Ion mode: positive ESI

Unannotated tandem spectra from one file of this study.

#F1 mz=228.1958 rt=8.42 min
#ProductMz,Relative intensity
228.1958,100.0

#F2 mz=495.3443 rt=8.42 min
#ProductMz,Relative intensity
495.3402,100.0

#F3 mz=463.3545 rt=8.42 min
#ProductMz,Relative intensity
51.4841,5.0
463.3545,100.0

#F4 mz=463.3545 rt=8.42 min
#ProductMz,Relative intensity
51.4841,4.9
463.3547,100.0

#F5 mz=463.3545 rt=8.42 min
#ProductMz,Relative intensity
463.3543,100.0

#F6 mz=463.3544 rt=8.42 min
#ProductMz,Relative intensity
51.4840,4.9
463.3543,100.0

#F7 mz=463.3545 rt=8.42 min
#ProductMz,Relative intensity
51.4841,4.9
463.3546,100.0

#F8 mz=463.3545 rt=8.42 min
#ProductMz,Relative intensity
51.4841,4.9
463.3547,100.0

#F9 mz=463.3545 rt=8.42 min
#ProductMz,Relative intensity
463.3544,100.0

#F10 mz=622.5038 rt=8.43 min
#ProductMz,Relative intensity
184.0734,32.3
604.4925,100.0

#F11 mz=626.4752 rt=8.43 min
#ProductMz,Relative intensity
69.6089,5.0
626.4753,100.0

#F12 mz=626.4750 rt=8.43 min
#ProductMz,Relative intensity
626.4752,100.0

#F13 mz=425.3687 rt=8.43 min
#ProductMz,Relative intensity
423.3619,100.0
425.3690,4.5

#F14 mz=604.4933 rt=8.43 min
#ProductMz,Relative intensity
391.2841,95.3
604.4933,100.0

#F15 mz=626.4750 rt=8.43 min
#ProductMz,Relative intensity
69.6089,5.0
626.4756,100.0

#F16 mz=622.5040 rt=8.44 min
#ProductMz,Relative intensity
184.0735,69.1
604.4927,100.0

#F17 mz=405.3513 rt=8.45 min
#ProductMz,Relative intensity
405.3513,100.0

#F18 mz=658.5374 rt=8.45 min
#ProductMz,Relative intensity
73.1715,4.9
658.5387,100.0

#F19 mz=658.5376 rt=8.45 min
#ProductMz,Relative intensity
73.1715,5.0
640.5248,1.0
658.5386,100.0

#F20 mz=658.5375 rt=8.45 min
#ProductMz,Relative intensity
405.3514,23.5
406.3548,7.0
618.5453,100.0
619.5486,42.3
620.5519,10.5
658.5377,45.4

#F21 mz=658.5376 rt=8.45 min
#ProductMz,Relative intensity
73.1715,4.9
658.5389,100.0

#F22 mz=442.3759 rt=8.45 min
#ProductMz,Relative intensity
424.3651,26.2
442.3765,100.0

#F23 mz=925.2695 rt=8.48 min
#ProductMz,Relative intensity
114.0733,36.9
149.0449,34.6
225.0430,71.7
268.9779,28.8
281.0517,24.3
283.0303,27.2
285.0093,65.3
286.0098,26.7
299.0616,60.6
300.0625,28.9
355.0699,100.0
356.0706,72.7
359.0286,31.4
371.1012,55.7
372.1025,35.4
429.0885,52.6
430.0890,45.3

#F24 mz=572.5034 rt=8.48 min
#ProductMz,Relative intensity
82.0651,100.0

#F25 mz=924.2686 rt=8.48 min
#ProductMz,Relative intensity
114.0734,15.7
149.0450,33.1
225.0430,56.6
266.9993,20.6
268.9786,24.2
281.0512,22.7
283.0304,21.2
285.0098,54.2
299.0619,48.6
355.0700,100.0
359.0288,26.5
371.1012,55.1
429.0887,54.2
445.1193,15.7

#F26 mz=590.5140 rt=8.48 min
#ProductMz,Relative intensity
572.5035,100.0
590.5172,45.1

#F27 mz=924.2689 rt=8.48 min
#ProductMz,Relative intensity
149.0450,14.3
221.0841,6.6
223.0633,17.6
225.0431,12.7
266.9988,11.6
281.0511,21.9
285.0097,29.9
297.0818,9.9
299.0619,29.7
341.0176,15.4
355.0699,100.0
356.0691,6.4
359.0287,27.6
371.1013,94.2
372.1030,7.2
429.0886,64.5
445.1196,52.9
503.1076,8.4
519.1377,8.6
889.2328,17.2
924.2694,42.2

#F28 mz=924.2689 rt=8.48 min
#ProductMz,Relative intensity
223.0636,18.7
281.0513,17.2
285.0098,32.9
299.0618,37.5
355.0699,100.0
359.0285,32.7
371.1013,100.0
429.0888,72.4
445.1200,51.5
889.2312,19.6
924.2709,45.6

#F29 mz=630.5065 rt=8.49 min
#ProductMz,Relative intensity
492.4046,100.0
493.4079,32.5
494.4108,5.9
572.5034,12.8
573.5069,4.5
590.5140,65.8
591.5173,27.1
592.5204,5.8
630.5065,26.1

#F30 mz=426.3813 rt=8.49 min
#ProductMz,Relative intensity
425.3781,100.0
426.3811,33.1

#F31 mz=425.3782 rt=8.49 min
#ProductMz,Relative intensity
69.0699,53.7
81.0699,81.9
93.0700,38.0
95.0855,72.6
107.0856,43.5
109.1012,56.6
425.3748,100.0

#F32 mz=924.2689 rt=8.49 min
#ProductMz,Relative intensity
924.2692,100.0

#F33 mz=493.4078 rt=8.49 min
#ProductMz,Relative intensity
493.3955,100.0

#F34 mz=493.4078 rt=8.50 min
#ProductMz,Relative intensity
59.0492,100.0

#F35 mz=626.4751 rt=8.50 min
#ProductMz,Relative intensity
69.6089,5.0
626.4754,100.0

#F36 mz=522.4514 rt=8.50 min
#ProductMz,Relative intensity
522.4514,100.0

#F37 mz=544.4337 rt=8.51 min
#ProductMz,Relative intensity
60.4930,4.8
544.4337,100.0

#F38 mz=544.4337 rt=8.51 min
#ProductMz,Relative intensity
544.4333,100.0

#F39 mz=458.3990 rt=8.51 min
#ProductMz,Relative intensity
458.3990,100.0

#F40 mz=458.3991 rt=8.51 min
#ProductMz,Relative intensity
458.3705,100.0

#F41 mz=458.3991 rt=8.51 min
#ProductMz,Relative intensity
423.3613,100.0

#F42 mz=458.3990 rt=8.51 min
#ProductMz,Relative intensity
458.3714,100.0

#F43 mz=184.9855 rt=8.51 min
#ProductMz,Relative intensity
161.9697,100.0
184.9857,94.8

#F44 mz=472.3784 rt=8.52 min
#ProductMz,Relative intensity
472.3784,100.0

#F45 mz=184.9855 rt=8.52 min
#ProductMz,Relative intensity
161.9696,100.0
184.9856,87.1

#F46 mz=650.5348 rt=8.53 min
#ProductMz,Relative intensity
650.5350,100.0

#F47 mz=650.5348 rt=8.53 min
#ProductMz,Relative intensity
82.0651,53.6
94.0651,100.0
138.0915,29.2
320.2220,27.6
450.3943,27.1
614.5118,30.4

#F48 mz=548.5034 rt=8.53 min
#ProductMz,Relative intensity
81.0447,3.2
144.9821,31.3
146.9803,13.2
202.0777,100.0
203.0809,13.9
423.3619,25.1
424.3652,8.3
439.3568,8.1
441.3726,18.1
442.3759,6.3
456.4408,5.0
458.3990,13.7
459.4022,4.6
492.4044,11.6
493.4078,3.8
504.4408,9.6
505.4441,3.2
508.3990,4.4
522.4514,6.5
548.5034,3.6

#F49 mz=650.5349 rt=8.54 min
#ProductMz,Relative intensity
81.0447,4.1
144.9821,39.2
146.9803,18.4
171.1491,3.6
202.0777,100.0
203.0809,13.2
423.3619,14.6
424.3652,5.2
439.3568,10.4
440.3598,3.4
441.3726,18.4
442.3759,6.0
456.4408,6.1
458.3990,6.8
474.3940,4.1
492.4045,12.1
493.4078,3.8
504.4409,9.8
505.4442,3.5
508.3993,10.6
509.4026,3.4
522.4514,4.4
548.5034,3.6
650.5348,4.1

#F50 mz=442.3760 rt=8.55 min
#ProductMz,Relative intensity
441.3727,100.0
442.3760,31.2

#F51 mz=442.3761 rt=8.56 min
#ProductMz,Relative intensity
442.3759,100.0
